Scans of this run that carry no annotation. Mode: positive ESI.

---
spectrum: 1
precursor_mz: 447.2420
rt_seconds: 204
mz_values: [84.0867,86.0997,101.0728,120.0836,129.1042,132.1033,136.0784,141.1024,156.1040,157.0996,173.1283,184.0952,185.0941,187.1470,201.1223,202.1261,205.1187,217.1379,219.1337,229.1189,302.1710,428.1279]
intensity_values: [0.08,0.12,0.09,0.13,0.12,0.06,0.10,0.14,0.13,0.07,0.18,0.09,0.08,0.08,1.00,0.15,0.07,0.08,0.22,0.07,0.07,0.13]

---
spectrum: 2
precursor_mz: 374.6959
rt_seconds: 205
mz_values: [86.1008,110.0750,116.0716,120.0823,129.1060,136.0381,157.0609,157.1116,159.0897,181.0622,185.1274,215.1348,217.0788,229.1545,230.1568,245.0772,258.1517,261.0429,276.1658,351.1875,355.1613,357.2467]
intensity_values: [0.22,0.35,0.19,0.84,0.42,0.17,0.14,0.14,0.16,0.14,0.13,0.15,0.35,1.00,0.11,0.15,0.16,0.13,0.17,0.12,0.18,0.19]

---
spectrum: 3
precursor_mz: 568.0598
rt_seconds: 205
mz_values: [86.1002,87.0592,129.1033,132.1029,136.0780,181.0977,191.0835,197.1292,199.1055,201.1235,215.1401,219.0808,229.1154,229.1568,233.1489,240.1330,268.1671,269.1619,279.1357,329.1778,332.1617,333.1634]
intensity_values: [0.53,0.17,0.40,0.45,0.21,0.18,0.22,0.27,0.32,0.37,0.34,0.57,0.22,0.21,0.33,0.22,0.22,0.18,0.25,0.23,1.00,0.19]

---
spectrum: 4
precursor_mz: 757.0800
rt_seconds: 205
mz_values: [175.0900,215.1368,219.0797,233.1466,234.1499,326.2059,329.1813,332.1602,347.1971,673.7088,680.0372,751.0762,751.7354,752.0633,753.3481,753.4348,753.8633,754.3610,754.8553,755.3849,755.4402,757.0775]
intensity_values: [0.12,0.11,0.13,0.16,0.15,0.38,0.15,0.17,0.17,0.11,0.18,0.13,0.15,0.13,0.22,0.11,0.26,0.33,0.12,0.13,0.12,1.00]

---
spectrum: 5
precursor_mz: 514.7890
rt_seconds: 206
mz_values: [86.1010,110.0769,120.0835,136.0777,155.0794,173.0953,186.1278,187.1449,215.1393,216.1405,229.1532,240.1352,243.1332,244.0917,265.1194,286.1344,357.1725,428.2433,456.2476,460.2491,484.2444,514.7940]
intensity_values: [0.31,0.11,0.14,0.15,0.12,0.12,0.21,0.18,1.00,0.11,0.11,0.13,0.54,0.13,0.11,0.13,0.20,0.13,0.13,0.20,0.20,0.11]

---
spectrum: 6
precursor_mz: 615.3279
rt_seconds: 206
mz_values: [86.0988,129.1044,173.1310,185.1646,187.1077,201.1201,213.1600,215.1405,229.1537,234.1054,288.1539,314.2080,326.2404,383.2210,384.2185,399.2891,409.2750,427.2881,428.2932,595.3739,613.3401,613.3927]
intensity_values: [0.15,0.16,0.11,0.14,0.96,0.17,0.58,0.23,0.12,0.25,0.31,0.16,0.54,0.12,0.13,0.10,0.14,1.00,0.29,0.11,0.13,0.50]

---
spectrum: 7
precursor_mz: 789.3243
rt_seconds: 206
mz_values: [136.0768,172.0724,215.1381,235.1063,253.1166,273.1244,303.1159,388.1556,406.1721,444.1805,458.2214,461.2121,462.2151,509.2144,519.1965,520.1870,537.2134,655.2538,682.2545,700.2690,787.4190,789.3221]
intensity_values: [0.19,0.22,0.18,0.18,0.21,0.19,0.31,0.19,0.69,0.38,0.23,1.00,0.18,0.18,0.28,0.36,0.29,0.18,0.20,0.22,0.21,0.45]

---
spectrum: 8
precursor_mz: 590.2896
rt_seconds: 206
mz_values: [102.0585,120.0837,132.1042,136.0764,137.0802,182.0797,201.1241,229.1538,231.0992,239.1042,240.1034,277.1203,279.1280,293.1117,337.1041,340.1591,350.1327,421.2172,439.2252,456.2179,459.2043,588.3215]
intensity_values: [0.19,0.27,0.25,1.00,0.19,0.38,0.31,0.34,0.25,0.70,0.23,0.28,0.20,0.19,0.40,0.30,0.43,0.22,0.31,0.23,0.24,0.25]

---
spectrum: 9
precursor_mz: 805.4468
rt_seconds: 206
mz_values: [199.1797,201.1242,227.1749,230.1133,326.2420,327.2478,331.1569,379.1674,409.2788,427.2856,430.2298,462.2021,480.2097,481.2101,538.3312,555.3495,561.2792,562.2639,656.3942,787.4446,803.4406,805.4476]
intensity_values: [0.27,0.20,1.00,0.65,0.49,0.19,0.21,0.16,0.15,0.21,0.23,0.19,0.40,0.19,0.15,0.23,0.16,0.16,0.16,0.20,0.30,0.63]

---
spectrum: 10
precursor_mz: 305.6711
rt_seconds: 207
mz_values: [86.1016,110.0739,111.0746,120.0823,138.0661,148.0852,153.1035,156.0788,178.1371,183.1477,201.1090,221.1056,223.1540,224.0808,224.1534,241.1102,251.1478,252.0771,269.1036,269.1598,270.1653,297.1034]
intensity_values: [0.05,1.00,0.07,0.05,0.04,0.09,0.20,0.10,0.11,0.05,0.08,0.09,0.16,0.04,0.05,0.16,0.12,0.19,0.27,0.55,0.09,0.07]

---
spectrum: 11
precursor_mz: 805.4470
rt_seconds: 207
mz_values: [199.1812,201.1245,227.1753,230.1134,251.1042,311.1699,326.2400,329.1795,331.1598,361.1527,379.1665,409.2804,427.2904,444.3125,480.2088,537.3363,555.3508,656.3881,657.3924,788.4274,803.4500,805.4454]
intensity_values: [0.30,0.36,1.00,0.89,0.27,0.25,0.43,0.33,0.35,0.30,0.43,0.30,0.38,0.33,0.72,0.23,0.49,0.38,0.31,0.25,0.25,0.92]

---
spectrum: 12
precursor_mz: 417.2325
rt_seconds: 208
mz_values: [86.1016,110.0746,112.0871,120.0871,132.0993,136.0782,143.1194,144.1234,156.1047,157.1059,166.0860,171.1112,173.1273,183.1126,187.1397,195.0834,201.1224,203.0659,212.0978,247.1308,251.1016,269.1266]
intensity_values: [0.35,0.21,0.16,0.12,0.10,0.18,1.00,0.08,0.17,0.10,0.14,0.15,0.10,0.09,0.09,0.09,0.28,0.09,0.08,0.26,0.12,0.08]

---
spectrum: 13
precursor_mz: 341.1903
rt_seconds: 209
mz_values: [86.0987,110.0730,110.0932,120.0817,129.1067,148.0885,153.0980,156.0786,157.1346,197.1299,200.1339,201.1067,215.1412,229.1037,229.1545,239.0654,242.1941,251.1493,269.1069,269.1621,270.1626,297.0966]
intensity_values: [0.24,1.00,0.14,0.15,0.09,0.15,0.14,0.26,0.55,0.13,0.14,0.12,0.09,0.15,0.10,0.11,0.10,0.13,0.26,0.35,0.15,0.09]

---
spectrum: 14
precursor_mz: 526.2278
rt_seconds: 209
mz_values: [120.0841,129.1051,130.0672,132.0851,136.0783,144.0837,159.0927,160.0931,169.0766,182.0817,187.0894,201.1243,237.1257,238.0978,260.1382,266.0909,276.0486,327.1442,351.1322,352.1349,353.1379,368.1599]
intensity_values: [0.05,0.10,0.13,0.07,0.07,0.06,1.00,0.09,0.04,0.03,0.08,0.04,0.05,0.05,0.06,0.07,0.06,0.03,0.31,0.10,0.03,0.05]

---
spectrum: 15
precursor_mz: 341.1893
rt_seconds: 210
mz_values: [110.0732,129.1092,138.0619,153.1039,156.0806,157.1348,166.0611,173.1270,185.1627,201.1064,205.1082,223.1509,226.1611,240.1398,241.1096,251.0982,251.1541,252.0823,269.1106,269.1609,270.1602,283.1647]
intensity_values: [1.00,0.25,0.11,0.12,0.13,0.42,0.12,0.09,0.16,0.14,0.12,0.09,0.10,0.09,0.14,0.09,0.12,0.10,0.34,0.88,0.21,0.14]

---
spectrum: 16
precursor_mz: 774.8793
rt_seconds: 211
mz_values: [129.1118,235.1107,240.1358,325.1545,337.1450,470.2277,501.1899,572.2187,575.2802,598.0696,643.2469,645.2694,698.3654,712.3679,712.8226,732.8782,733.3172,771.3675,772.2917,772.4041,773.3220,774.8781]
intensity_values: [0.04,0.05,0.04,0.05,0.04,0.11,0.12,0.12,0.05,0.04,0.05,0.05,0.05,0.04,0.05,0.04,0.04,0.05,0.06,0.08,0.06,1.00]

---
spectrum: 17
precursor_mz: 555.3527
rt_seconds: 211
mz_values: [86.1009,120.0831,129.1045,130.0875,136.0712,147.1146,199.1794,213.1602,215.1398,218.1531,227.1754,229.1540,230.1569,284.1214,297.1569,298.1601,325.1489,326.1505,327.1511,438.2310,496.3608,555.3533]
intensity_values: [0.03,0.07,0.07,0.08,0.03,0.13,0.03,0.03,0.06,0.06,0.04,0.03,0.03,0.03,0.09,0.04,0.17,0.04,0.03,0.07,0.09,1.00]

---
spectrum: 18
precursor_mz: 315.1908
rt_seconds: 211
mz_values: [86.1004,113.0719,116.0729,120.0837,121.0861,129.1019,143.0821,149.0637,166.0878,168.0759,185.1022,186.1023,188.0687,193.1641,195.1133,237.1330,253.1684,254.1596,259.1596,263.1369,269.1608,272.1382]
intensity_values: [0.15,0.22,0.19,1.00,0.22,0.14,0.11,0.17,0.13,0.12,0.38,0.12,0.15,0.10,0.14,0.45,0.12,0.61,0.22,0.16,0.10,0.11]

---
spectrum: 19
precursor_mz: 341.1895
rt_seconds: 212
mz_values: [86.1011,110.0743,127.0877,129.1089,153.1014,156.0774,157.1339,158.1365,166.0634,196.0903,201.1055,223.1558,229.0990,241.1120,251.1488,252.0784,269.1074,269.1600,270.1613,279.1445,287.1139,297.0993]
intensity_values: [0.15,1.00,0.04,0.05,0.13,0.13,0.31,0.04,0.04,0.08,0.09,0.24,0.05,0.15,0.12,0.11,0.25,0.55,0.19,0.10,0.04,0.05]

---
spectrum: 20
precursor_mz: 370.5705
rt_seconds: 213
mz_values: [86.1020,112.0879,129.1042,130.0877,147.1149,155.0848,157.1113,183.1481,186.1219,187.0702,215.1371,218.1512,225.1690,242.1980,256.1265,269.2092,270.1916,284.1221,285.1247,300.1546,355.2785,356.2803]
intensity_values: [0.24,0.17,0.33,0.23,0.17,0.41,0.37,0.21,0.19,0.19,0.14,0.15,0.66,0.53,0.16,0.15,0.80,0.69,0.13,0.28,1.00,0.33]

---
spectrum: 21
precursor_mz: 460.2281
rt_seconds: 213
mz_values: [84.0836,118.0886,120.0832,129.1040,130.0666,159.0918,173.0923,187.1072,198.0771,200.1385,214.1901,215.0992,233.1139,234.1161,263.1435,274.1187,330.1769,330.6745,360.1862,368.2245,396.2269,414.2314]
intensity_values: [0.22,0.98,0.22,0.67,1.00,0.80,0.23,0.74,0.25,0.24,0.24,0.23,0.89,0.21,0.23,0.27,0.48,0.21,0.38,0.25,0.21,0.52]

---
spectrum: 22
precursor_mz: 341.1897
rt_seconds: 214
mz_values: [86.1003,110.0742,111.0760,120.0821,138.0687,153.1046,156.0790,157.1345,166.0638,178.1361,196.0935,201.1062,223.1550,224.1620,241.1129,251.0968,251.1509,252.0790,269.1052,269.1589,270.1640,297.1015]
intensity_values: [0.23,1.00,0.08,0.08,0.06,0.22,0.15,0.32,0.16,0.09,0.05,0.14,0.25,0.07,0.08,0.05,0.05,0.12,0.24,0.50,0.08,0.07]

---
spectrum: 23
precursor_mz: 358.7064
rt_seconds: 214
mz_values: [86.1011,112.0878,113.0736,115.0879,116.0720,120.0857,140.0827,173.1293,174.1336,185.1037,194.1296,195.1096,201.1309,237.1334,254.1608,255.1646,259.1577,263.1369,272.1705,304.1772,305.1561,332.1674]
intensity_values: [0.06,0.11,0.14,0.12,0.14,0.13,0.06,1.00,0.19,0.38,0.08,0.17,0.06,0.47,0.61,0.12,0.18,0.21,0.09,0.06,0.07,0.09]

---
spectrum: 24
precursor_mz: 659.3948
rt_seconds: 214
mz_values: [136.0793,173.1274,185.1644,201.1236,213.1595,214.1174,214.1637,215.1019,217.0749,229.1148,235.0944,267.2082,312.2288,313.2339,316.1541,326.2390,327.2106,330.1672,331.1661,447.2461,540.3498,659.3974]
intensity_values: [0.10,0.07,0.48,0.20,1.00,0.08,0.16,0.08,0.08,0.20,0.13,0.10,0.52,0.12,0.07,0.07,0.08,0.08,0.12,0.14,0.11,0.10]

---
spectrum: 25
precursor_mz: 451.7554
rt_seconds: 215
mz_values: [86.0996,116.0742,120.0836,129.1059,139.0887,159.0933,173.1309,174.1322,175.1106,197.1295,201.1245,202.1236,215.1409,229.1445,237.1402,254.1607,280.1633,302.1674,351.6930,352.1983,384.1948,401.2227]
intensity_values: [0.15,0.14,0.31,0.21,0.12,0.24,1.00,0.15,0.17,0.15,0.42,0.15,0.23,0.21,0.17,0.26,0.13,0.22,0.17,0.19,0.16,0.13]

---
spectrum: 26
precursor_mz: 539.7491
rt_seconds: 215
mz_values: [120.0823,129.1060,132.1041,136.0790,159.0921,183.1493,188.0719,189.0721,201.1234,205.0962,211.1457,215.1376,217.1428,229.1525,235.1190,243.1351,263.1357,267.1165,279.1696,345.1626,381.1597,415.2350]
intensity_values: [0.16,0.11,0.11,0.22,0.24,0.18,1.00,0.13,0.14,0.51,0.12,0.22,0.10,0.11,0.16,0.23,0.19,0.15,0.11,0.20,0.16,0.13]

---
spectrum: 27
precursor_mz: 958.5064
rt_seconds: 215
mz_values: [215.1399,227.1059,244.1299,326.1675,344.1842,415.2216,457.2632,458.2655,459.2722,484.2319,502.2486,503.2531,544.2957,545.2887,728.3436,744.3758,799.4163,809.4013,827.4159,828.4170,829.4291,958.5056]
intensity_values: [0.04,0.07,0.08,0.08,0.04,0.06,0.85,0.20,0.03,0.06,0.13,0.07,0.16,0.06,0.08,0.07,0.04,0.09,0.28,0.07,0.06,1.00]

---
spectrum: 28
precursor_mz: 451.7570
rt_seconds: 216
mz_values: [86.1027,116.0727,118.0893,120.0829,129.1062,136.0768,159.0942,173.1280,199.1788,200.1402,201.1240,212.1039,217.1382,230.0736,254.1580,263.1413,279.1663,351.6923,355.1818,357.2148,401.2275,417.2352]
intensity_values: [0.21,0.22,0.21,0.57,0.14,0.15,0.22,1.00,0.31,0.18,0.19,0.18,0.17,0.20,0.26,0.29,0.14,0.14,0.14,0.14,0.16,0.19]

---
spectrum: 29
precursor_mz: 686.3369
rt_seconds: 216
mz_values: [136.0826,197.1292,225.1304,229.1563,230.1579,300.1865,327.1298,328.1279,345.1461,356.2198,423.2220,424.1472,440.2065,458.2231,458.2543,459.2235,491.2488,522.2851,523.3109,588.3000,589.2844,684.3986]
intensity_values: [0.32,0.47,0.30,0.98,0.40,0.32,0.88,0.28,0.59,0.29,0.30,0.32,1.00,0.63,0.34,0.39,0.47,0.78,0.27,0.94,0.31,0.29]

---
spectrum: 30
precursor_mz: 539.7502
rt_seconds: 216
mz_values: [86.1009,120.0823,136.0769,169.0962,183.1485,187.1105,188.0710,200.1401,201.1228,205.0976,211.1408,215.1391,233.1134,235.1166,243.1347,263.1396,286.1779,295.1655,333.1425,345.1671,381.1595,415.2308]
intensity_values: [0.12,0.23,0.24,0.27,0.19,0.12,1.00,0.12,0.17,0.38,0.15,0.35,0.16,0.16,0.14,0.14,0.18,0.12,0.12,0.20,0.16,0.15]

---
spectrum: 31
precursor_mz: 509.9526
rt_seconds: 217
mz_values: [86.0982,102.0580,120.0841,129.1041,166.0839,185.0565,185.1641,186.1230,201.1212,213.1611,229.1168,229.1555,231.0601,231.1104,271.1793,277.1221,278.1236,279.1714,378.1272,386.1797,504.2728,509.9493]
intensity_values: [0.42,0.33,0.61,1.00,0.23,0.24,0.74,0.30,0.61,0.54,0.34,0.51,0.36,0.30,0.21,0.97,0.22,0.57,0.21,0.25,0.30,0.49]

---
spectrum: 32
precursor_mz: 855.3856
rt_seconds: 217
mz_values: [136.0782,239.1019,293.1137,350.1325,368.1431,503.2481,531.2041,532.2015,671.8111,736.3276,736.8326,737.3306,741.3441,742.3456,743.3390,764.8561,765.3665,852.9375,853.3448,853.4069,853.4911,855.3834]
intensity_values: [0.11,0.26,0.10,0.10,0.41,0.16,0.36,0.11,0.09,0.23,0.31,0.10,0.56,0.27,0.08,0.17,0.09,0.11,0.09,0.09,0.08,1.00]

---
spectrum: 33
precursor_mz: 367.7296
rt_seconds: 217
mz_values: [84.0850,86.0994,110.0737,120.0823,124.1125,133.0880,157.1352,159.0938,166.0629,173.1312,183.1467,185.1274,217.0995,235.1201,236.1223,237.0975,242.1360,244.1494,255.1156,278.1748,306.1590,350.1912]
intensity_values: [0.07,0.19,0.21,0.19,0.06,0.07,0.30,0.11,0.08,0.22,0.06,0.09,0.10,1.00,0.10,0.07,0.07,0.07,0.07,0.07,0.12,0.08]

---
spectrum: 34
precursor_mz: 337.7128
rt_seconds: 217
mz_values: [84.0869,105.0373,120.0830,121.0871,129.1039,141.1014,143.1173,155.0826,159.0879,166.0824,169.0986,191.1088,201.1249,214.1914,224.1728,254.1616,268.1674,269.1763,285.2254,286.1346,327.2130,333.1382]
intensity_values: [0.20,0.06,1.00,0.22,0.42,0.26,0.06,0.08,0.07,0.08,0.62,0.07,0.07,0.20,0.07,0.06,0.19,0.07,0.13,0.06,0.08,0.06]

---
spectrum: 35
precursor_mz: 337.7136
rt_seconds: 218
mz_values: [84.0835,86.1056,103.0566,110.0721,115.0882,120.0826,126.1263,129.1033,141.1039,143.1206,149.0633,155.1191,166.0848,169.0963,170.0997,181.1371,197.1647,214.1926,224.1694,242.1800,252.1705,268.1630]
intensity_values: [0.05,0.06,0.06,0.05,0.05,1.00,0.05,0.28,0.38,0.09,0.04,0.07,0.18,0.35,0.06,0.06,0.16,0.11,0.05,0.05,0.06,0.10]

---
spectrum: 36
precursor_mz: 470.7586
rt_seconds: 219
mz_values: [86.1010,120.0826,129.1034,136.0772,171.1132,173.1306,182.0827,197.1315,200.1370,201.1220,215.1399,233.1628,234.1653,237.1279,243.1335,245.1850,248.1589,261.1586,262.1570,282.1421,446.2587,447.2634]
intensity_values: [0.17,1.00,0.14,0.09,0.10,0.19,0.10,0.09,0.16,0.16,0.26,0.51,0.15,0.09,0.19,0.13,0.18,0.11,0.10,0.13,0.61,0.11]

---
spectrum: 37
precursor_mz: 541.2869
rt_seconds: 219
mz_values: [102.0603,120.0827,136.0788,141.1033,157.1315,159.0937,169.0966,189.1235,200.1404,215.1375,223.1549,233.1643,251.1487,263.1410,286.1740,287.1771,298.1401,316.1834,389.6971,435.1979,520.2805,528.2465]
intensity_values: [0.12,0.22,0.12,0.16,0.11,0.23,0.47,0.12,0.24,0.40,0.30,0.13,0.54,0.17,1.00,0.13,0.24,0.26,0.18,0.22,0.16,0.22]

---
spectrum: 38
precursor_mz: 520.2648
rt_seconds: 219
mz_values: [86.1014,110.0743,115.0524,120.0843,129.1059,131.0849,143.1177,157.0627,171.1137,175.0735,181.1102,201.1210,203.0653,204.0676,209.1010,230.0781,237.1237,251.1529,258.1582,322.1856,351.2130,379.2076]
intensity_values: [0.20,0.20,0.17,1.00,0.18,0.15,0.26,0.86,0.16,0.56,0.17,0.13,0.47,0.12,0.22,0.15,0.31,0.15,0.12,0.14,0.14,0.19]

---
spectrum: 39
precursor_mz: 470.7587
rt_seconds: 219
mz_values: [120.0831,121.0869,129.1052,171.1134,181.0984,199.1098,207.1107,215.1380,233.1639,234.1674,242.0939,243.1308,248.1589,261.1584,282.1413,300.1602,330.1751,349.2027,359.1845,428.2466,446.2597,447.2637]
intensity_values: [1.00,0.11,0.05,0.05,0.08,0.10,0.13,0.07,0.81,0.12,0.07,0.05,0.28,0.16,0.17,0.05,0.08,0.06,0.06,0.09,0.67,0.18]

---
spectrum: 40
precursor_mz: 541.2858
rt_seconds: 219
mz_values: [86.1000,120.0835,141.1038,157.1342,159.0924,169.0978,169.1359,189.1244,200.1403,215.1402,223.1543,251.1486,286.1749,287.1786,298.1396,316.1862,387.2305,389.6967,398.7030,435.1965,438.2179,528.2370]
intensity_values: [0.11,0.26,0.10,0.12,0.39,0.27,0.10,0.12,0.12,0.22,0.20,0.42,1.00,0.16,0.18,0.11,0.10,0.20,0.11,0.34,0.10,0.16]

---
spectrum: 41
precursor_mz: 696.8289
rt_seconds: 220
mz_values: [129.1053,187.1440,199.1073,240.1342,294.1799,328.1415,342.2088,379.2114,400.2163,407.1860,427.2080,445.2798,492.2893,497.2367,563.3296,569.7753,571.3389,637.3423,646.3087,646.7994,694.4223,696.8285]
intensity_values: [0.06,0.06,0.06,0.05,0.09,0.06,0.05,0.04,0.09,0.05,0.06,0.04,0.05,0.05,0.05,0.05,0.06,0.05,0.12,0.05,1.00,0.91]

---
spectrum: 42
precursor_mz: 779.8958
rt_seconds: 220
mz_values: [129.1092,136.0746,226.1150,279.1364,280.1354,332.1796,398.2503,504.2431,527.2924,579.2817,653.3188,680.8459,716.3608,716.8584,735.3587,744.0624,776.3537,776.4070,777.3656,777.4306,778.3801,779.8907]
intensity_values: [0.06,0.11,0.10,0.17,0.09,0.08,0.08,0.14,0.06,0.06,0.07,0.12,0.08,0.10,0.06,0.07,0.07,0.09,0.08,0.12,0.09,1.00]

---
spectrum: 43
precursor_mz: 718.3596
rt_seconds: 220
mz_values: [120.0823,217.1237,229.1568,233.1129,280.1307,343.1572,357.1721,373.1302,415.2390,456.2440,486.2202,486.2834,504.2526,529.2635,599.3170,601.3156,636.3082,700.3876,715.3140,715.3610,715.3917,716.4077]
intensity_values: [0.20,0.14,0.19,0.17,0.27,0.19,0.14,0.16,0.15,0.20,0.14,0.15,0.19,0.26,0.20,0.25,0.16,0.15,0.21,0.19,0.22,1.00]

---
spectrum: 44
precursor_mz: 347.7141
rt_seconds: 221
mz_values: [84.0480,86.1017,110.0742,120.0873,132.1047,136.0738,138.0688,178.1340,223.1550,224.1565,233.1409,242.1487,251.1493,252.1517,268.1791,299.1490,302.1609,303.1664,304.1691,335.2161,343.1827,344.1702]
intensity_values: [0.05,0.09,0.47,0.11,0.12,0.07,0.04,0.27,0.65,0.08,0.11,0.10,1.00,0.09,0.10,0.03,0.12,0.03,0.04,0.05,0.03,0.25]

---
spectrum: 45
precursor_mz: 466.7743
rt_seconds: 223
mz_values: [86.0986,110.0750,120.0847,132.1031,136.0776,141.1064,155.1208,169.0983,201.1235,202.1240,229.1193,235.1073,236.1185,254.1843,260.1959,277.1551,282.1775,331.2329,332.1631,342.2009,428.2856,429.2898]
intensity_values: [0.10,0.09,0.09,0.08,0.19,0.08,0.08,0.19,1.00,0.14,0.30,0.10,0.08,0.15,0.17,0.12,0.12,0.10,0.11,0.08,0.54,0.14]

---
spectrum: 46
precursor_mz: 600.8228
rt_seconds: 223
mz_values: [116.0724,120.0819,201.1245,226.1170,227.1064,229.1178,254.0620,285.1597,297.1914,323.1721,325.1877,333.6791,334.1826,382.2104,430.7342,438.2305,444.2545,471.2382,472.2540,473.2550,535.2820,569.3044]
intensity_values: [1.00,0.34,0.25,0.37,0.27,0.37,0.40,0.33,0.55,0.27,0.36,0.45,0.33,0.79,0.36,0.56,0.48,0.32,0.73,0.35,0.32,0.51]

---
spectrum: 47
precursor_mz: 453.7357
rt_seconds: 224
mz_values: [86.1004,120.0830,173.1297,184.0712,185.0562,201.1231,202.0829,213.0508,229.1532,230.0771,254.1595,277.1167,281.1121,288.2030,298.1387,304.1602,343.1588,351.6964,401.2269,417.2443,451.2304,452.2315]
intensity_values: [0.14,0.22,1.00,0.24,0.15,0.24,0.30,0.12,0.12,0.78,0.28,0.11,0.23,0.27,0.11,0.21,0.14,0.16,0.23,0.50,0.48,0.15]

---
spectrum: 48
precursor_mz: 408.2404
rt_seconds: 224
mz_values: [86.1013,104.0570,183.1477,185.1024,195.1121,237.1324,254.1613,279.1590,284.1588,293.1602,302.1702,326.1694,327.1883,332.1682,349.7106,351.7004,367.2446,368.2444,373.2317,384.2004,401.2316,408.2383]
intensity_values: [0.25,0.30,0.30,0.24,0.23,0.59,1.00,0.25,0.24,0.39,0.69,0.87,0.26,0.38,0.21,0.44,0.81,0.23,0.55,0.36,0.93,0.26]

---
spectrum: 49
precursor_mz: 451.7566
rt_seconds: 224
mz_values: [120.0833,143.0460,173.1288,174.1315,184.0722,185.0556,201.1223,202.0821,230.0764,237.1330,254.1616,263.1045,271.1754,281.1131,288.2021,302.1695,304.1688,343.1601,351.6974,352.1982,401.2272,417.2436]
intensity_values: [0.16,0.08,1.00,0.11,0.12,0.14,0.18,0.19,0.36,0.12,0.18,0.06,0.09,0.11,0.11,0.12,0.08,0.07,0.18,0.07,0.17,0.28]

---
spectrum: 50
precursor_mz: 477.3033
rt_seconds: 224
mz_values: [86.1003,120.0848,147.1139,173.1229,187.1467,199.1817,207.1160,215.1391,218.1487,227.1756,233.1698,245.1830,265.1129,265.1522,276.0410,284.1275,307.6767,331.2325,332.2298,333.2031,369.2116,468.2359]
intensity_values: [0.20,0.21,0.16,0.15,0.15,1.00,0.19,0.36,0.18,0.76,0.21,0.19,0.15,0.24,0.23,0.41,0.25,0.28,0.16,0.16,0.22,0.15]

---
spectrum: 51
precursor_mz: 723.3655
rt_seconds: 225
mz_values: [86.0999,185.1649,186.1701,213.1602,214.1582,229.1523,243.1331,254.0590,300.1895,316.1160,429.1940,558.2372,583.2999,583.3304,629.3314,629.8314,711.3405,717.0286,717.3658,717.6918,720.3890,723.3664]
intensity_values: [0.16,1.00,0.18,0.65,0.09,0.23,0.13,0.10,0.09,0.12,0.11,0.15,0.13,0.08,0.09,0.11,0.10,0.11,0.10,0.16,0.19,0.69]

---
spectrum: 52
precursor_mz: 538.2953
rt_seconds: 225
mz_values: [120.0820,132.1033,136.0745,171.1136,201.1264,229.1537,242.1483,243.1334,260.1594,309.1516,309.6700,310.1687,327.1658,385.7188,386.2132,391.2047,399.7145,400.2106,458.2639,463.7434,504.2882,521.2806]
intensity_values: [0.53,0.33,0.34,0.44,0.30,0.30,1.00,0.91,0.44,0.32,0.40,0.39,0.31,0.39,0.64,0.45,0.86,0.55,0.38,0.38,0.49,0.32]

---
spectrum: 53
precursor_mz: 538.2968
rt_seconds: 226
mz_values: [101.0739,120.0853,171.1137,181.0983,197.1266,201.1246,242.1502,243.1333,260.1606,385.7173,386.2101,391.2009,394.7203,397.2098,399.7132,400.2141,408.7233,458.2609,463.7427,504.2946,520.7789,529.7878]
intensity_values: [0.33,0.18,0.45,0.34,0.26,0.28,0.98,1.00,0.49,0.37,0.38,0.57,0.21,0.22,0.79,0.34,0.20,0.29,0.18,0.43,0.22,0.23]

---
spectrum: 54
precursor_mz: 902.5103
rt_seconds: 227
mz_values: [138.0599,181.0927,242.1471,312.1888,329.1794,527.2752,536.3076,554.3160,640.3732,641.3765,658.3734,659.3995,660.3783,860.9056,861.1403,861.3949,861.6367,862.6469,871.8915,900.4485,900.5002,902.5095]
intensity_values: [0.03,0.02,0.03,0.03,0.03,0.03,0.02,0.04,0.03,0.03,0.10,0.04,0.02,0.03,0.06,0.09,0.07,0.03,0.04,0.02,0.08,1.00]

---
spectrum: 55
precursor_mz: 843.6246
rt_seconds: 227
mz_values: [229.1535,245.1833,358.1602,389.1066,459.2323,474.1901,501.1852,572.2126,573.2196,643.2496,719.3576,719.8572,720.3644,774.3446,775.9147,839.3658,841.3699,841.4431,841.8812,841.9455,842.0460,843.6254]
intensity_values: [0.07,0.11,0.07,0.05,0.06,0.05,0.11,0.11,0.14,0.14,0.06,0.13,0.05,0.05,0.10,0.06,0.09,0.61,0.05,0.39,0.06,1.00]

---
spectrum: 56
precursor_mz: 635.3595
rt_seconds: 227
mz_values: [173.1295,185.1672,201.1234,202.1265,213.1606,272.1769,295.1640,300.1680,314.2035,342.2014,429.2322,484.3224,485.3238,500.2709,535.3019,535.8046,555.3594,556.3615,628.3275,632.3434,633.3438,635.3594]
intensity_values: [0.70,0.17,0.96,0.19,0.24,0.22,0.27,0.15,0.42,0.38,0.41,0.77,0.26,0.25,0.29,0.17,0.34,0.18,0.17,0.35,0.18,1.00]

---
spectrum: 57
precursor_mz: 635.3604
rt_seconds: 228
mz_values: [173.1287,174.1324,185.1681,201.1237,213.1604,229.1199,293.1126,295.1662,314.2101,342.2015,406.1968,424.2050,429.2390,484.3254,485.3254,500.2715,505.2606,535.3018,535.8045,555.3592,628.3280,635.3629]
intensity_values: [0.66,0.14,0.19,0.94,0.38,0.21,0.24,0.33,0.23,0.60,0.18,0.20,0.25,1.00,0.27,0.25,0.21,0.37,0.17,0.30,0.16,0.83]

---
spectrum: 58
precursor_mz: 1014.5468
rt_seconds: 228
mz_values: [229.1522,341.1791,428.2213,454.2615,500.2642,569.2933,628.3225,629.3272,657.3550,673.3179,715.3605,716.3599,750.3640,758.3975,768.3891,769.3886,786.3978,787.4012,788.3980,843.3671,843.8716,1014.5447]
intensity_values: [0.12,0.11,0.10,0.09,0.11,0.14,0.16,0.10,0.06,0.11,0.18,0.08,0.07,0.07,0.40,0.23,0.91,0.42,0.10,0.07,0.13,1.00]

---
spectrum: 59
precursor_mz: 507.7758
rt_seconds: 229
mz_values: [86.1008,136.0740,173.1292,182.0822,185.0946,201.1225,229.1533,230.1567,300.1664,315.1327,341.1962,349.1772,358.1840,368.1476,369.1692,387.1821,413.2436,428.2161,429.2289,498.3007,500.2768,505.8012]
intensity_values: [0.06,0.08,0.33,0.12,0.06,0.23,1.00,0.10,0.06,0.07,0.06,0.10,0.07,0.06,0.08,0.05,0.06,0.09,0.08,0.07,0.08,0.11]

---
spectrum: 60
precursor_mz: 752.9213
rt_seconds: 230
mz_values: [215.1391,231.1694,284.1271,316.1848,340.1576,425.2467,453.2377,454.2439,514.2856,515.2806,540.2805,546.2944,635.3487,636.3466,638.3453,653.3613,654.3635,749.4163,749.9047,750.4222,750.7355,752.9171]
intensity_values: [0.63,0.09,0.07,0.16,0.06,0.07,0.11,0.08,0.15,0.06,0.07,0.06,0.18,0.15,0.17,1.00,0.46,0.06,0.11,0.06,0.08,0.10]

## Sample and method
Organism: Homo sapiens
MS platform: maXis
Study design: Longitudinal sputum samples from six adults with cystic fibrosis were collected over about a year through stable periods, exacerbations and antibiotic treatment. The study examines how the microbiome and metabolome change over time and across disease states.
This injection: clinical group: cystic fibrosis; extract: ethyl acetate and methanol; method: Bruker maXis Impact II, C18 reversed-phase LC-MS/MS; material: sputum
Data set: Longitudinal CF Sputum Samples
